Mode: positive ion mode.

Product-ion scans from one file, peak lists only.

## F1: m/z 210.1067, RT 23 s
- 88.0757 (61)
- 123.0112 (71)
- 143.0718 (100)

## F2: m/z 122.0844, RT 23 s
- 75.0757 (67)
- 122.0845 (100)

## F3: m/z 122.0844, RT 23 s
- 75.0756 (72)
- 122.0845 (100)

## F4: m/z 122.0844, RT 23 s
- 75.0757 (74)
- 122.0845 (100)

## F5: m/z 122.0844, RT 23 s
- 75.0756 (72)
- 122.0845 (100)

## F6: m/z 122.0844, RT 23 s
- 75.0756 (74)
- 122.0845 (100)

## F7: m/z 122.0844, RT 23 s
- 75.0756 (70)
- 122.0845 (100)

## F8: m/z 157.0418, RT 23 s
- 113.0261 (1)
- 139.0185 (2)
- 157.0420 (100)

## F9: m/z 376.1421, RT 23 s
- 209.0727 (20)
- 376.1421 (100)

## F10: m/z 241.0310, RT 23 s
- 241.0310 (100)

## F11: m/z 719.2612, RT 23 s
- 202.0777 (100)
- 202.1801 (32)
- 203.0810 (12)
- 203.0857 (4)
- 209.0727 (5)
- 210.0794 (6)
- 232.0613 (10)
- 365.1052 (20)

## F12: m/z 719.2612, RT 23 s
- 365.1052 (100)
- 377.1458 (38)

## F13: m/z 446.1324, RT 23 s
- 441.1331 (53)
- 442.1365 (10)
- 446.1323 (100)

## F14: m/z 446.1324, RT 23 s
- 85.0284 (55)
- 100.0215 (72)
- 122.0271 (47)
- 284.0800 (100)

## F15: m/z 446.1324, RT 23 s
- 284.0800 (100)

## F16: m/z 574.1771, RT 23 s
- 574.1771 (100)

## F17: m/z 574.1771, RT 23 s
- 144.9930 (8)
- 232.0614 (100)
- 365.1052 (11)

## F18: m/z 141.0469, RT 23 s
- 97.0310 (2)
- 113.0260 (1)
- 123.0234 (4)
- 141.0469 (100)

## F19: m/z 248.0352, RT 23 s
- 248.0352 (100)

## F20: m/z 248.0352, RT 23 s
- 248.0346 (100)

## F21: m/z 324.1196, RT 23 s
- 323.1131 (48)
- 324.1198 (100)

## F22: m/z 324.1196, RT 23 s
- 115.0480 (100)
- 210.0795 (67)

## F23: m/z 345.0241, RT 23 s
- 345.0241 (100)

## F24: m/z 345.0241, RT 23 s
- 88.0393 (100)
- 136.0618 (28)
- 224.0046 (45)

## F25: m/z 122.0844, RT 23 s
- 75.0756 (100)
- 122.0845 (45)

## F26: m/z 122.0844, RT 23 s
- 75.0757 (100)
- 122.0846 (42)

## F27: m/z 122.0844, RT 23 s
- 75.0756 (100)
- 80.0495 (5)
- 122.0846 (39)

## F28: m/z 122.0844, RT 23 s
- 75.0756 (100)
- 80.0495 (9)
- 122.0845 (40)

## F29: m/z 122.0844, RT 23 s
- 75.0756 (100)
- 104.0576 (11)
- 122.0843 (43)

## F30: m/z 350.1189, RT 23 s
- 350.1189 (100)

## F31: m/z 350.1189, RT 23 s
- 141.0471 (100)
- 210.0796 (67)

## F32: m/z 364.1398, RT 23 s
- 137.0300 (100)
- 250.0993 (23)

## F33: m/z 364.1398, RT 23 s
- 137.0300 (100)
- 250.0992 (22)

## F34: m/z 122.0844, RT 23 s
- 75.0757 (70)
- 122.0845 (100)

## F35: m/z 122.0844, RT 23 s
- 75.0756 (74)
- 122.0845 (100)

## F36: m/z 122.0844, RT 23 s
- 75.0756 (74)
- 122.0845 (100)

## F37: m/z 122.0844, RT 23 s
- 75.0756 (76)
- 122.0845 (100)

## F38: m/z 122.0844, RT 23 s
- 75.0756 (75)
- 122.0845 (100)

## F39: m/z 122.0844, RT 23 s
- 75.0757 (74)
- 122.0845 (100)

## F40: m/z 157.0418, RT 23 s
- 113.0262 (1)
- 139.0185 (2)
- 157.0421 (100)

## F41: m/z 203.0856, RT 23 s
- 62.0601 (61)
- 63.0633 (15)
- 102.0916 (100)
- 103.0951 (56)
- 203.0825 (64)

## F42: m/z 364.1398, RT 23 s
- 137.0300 (100)
- 250.0994 (26)

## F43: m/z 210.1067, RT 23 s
- 122.0844 (7)
- 124.1000 (6)
- 141.0469 (15)
- 202.0777 (100)
- 202.1801 (41)
- 203.0810 (13)
- 203.1833 (4)

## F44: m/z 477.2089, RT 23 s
- 476.2061 (10)
- 477.2087 (100)

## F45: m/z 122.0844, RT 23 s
- 75.0756 (72)
- 122.0844 (100)

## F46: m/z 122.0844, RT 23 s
- 75.0756 (72)
- 122.0845 (100)

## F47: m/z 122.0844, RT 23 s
- 75.0756 (74)
- 122.0845 (100)

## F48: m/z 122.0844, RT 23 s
- 75.0756 (71)
- 122.0846 (100)

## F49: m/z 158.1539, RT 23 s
- 58.0652 (12)
- 158.1540 (100)

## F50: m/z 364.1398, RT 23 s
- 137.0300 (100)
- 250.0994 (23)
- 364.1407 (4)

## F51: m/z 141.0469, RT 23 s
- 121.0810 (2)
- 122.0844 (47)
- 123.0804 (3)
- 125.0759 (11)
- 141.0469 (100)

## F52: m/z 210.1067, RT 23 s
- 143.0717 (100)
- 210.1077 (37)

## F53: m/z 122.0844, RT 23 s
- 75.0756 (74)
- 122.0845 (100)

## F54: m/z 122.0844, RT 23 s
- 75.0756 (69)
- 122.0845 (100)

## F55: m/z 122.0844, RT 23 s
- 75.0756 (74)
- 122.0845 (100)

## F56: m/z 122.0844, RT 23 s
- 75.0756 (73)
- 122.0846 (100)

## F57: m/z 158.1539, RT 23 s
- 58.0652 (10)
- 158.1541 (100)

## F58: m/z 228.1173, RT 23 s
- 115.0480 (100)
- 130.0685 (46)
- 143.0718 (91)
- 210.1069 (87)

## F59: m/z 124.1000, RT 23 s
- 123.0967 (5)
- 124.1000 (100)

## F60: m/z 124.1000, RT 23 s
- 77.0913 (100)
- 78.0671 (4)
- 124.1001 (28)
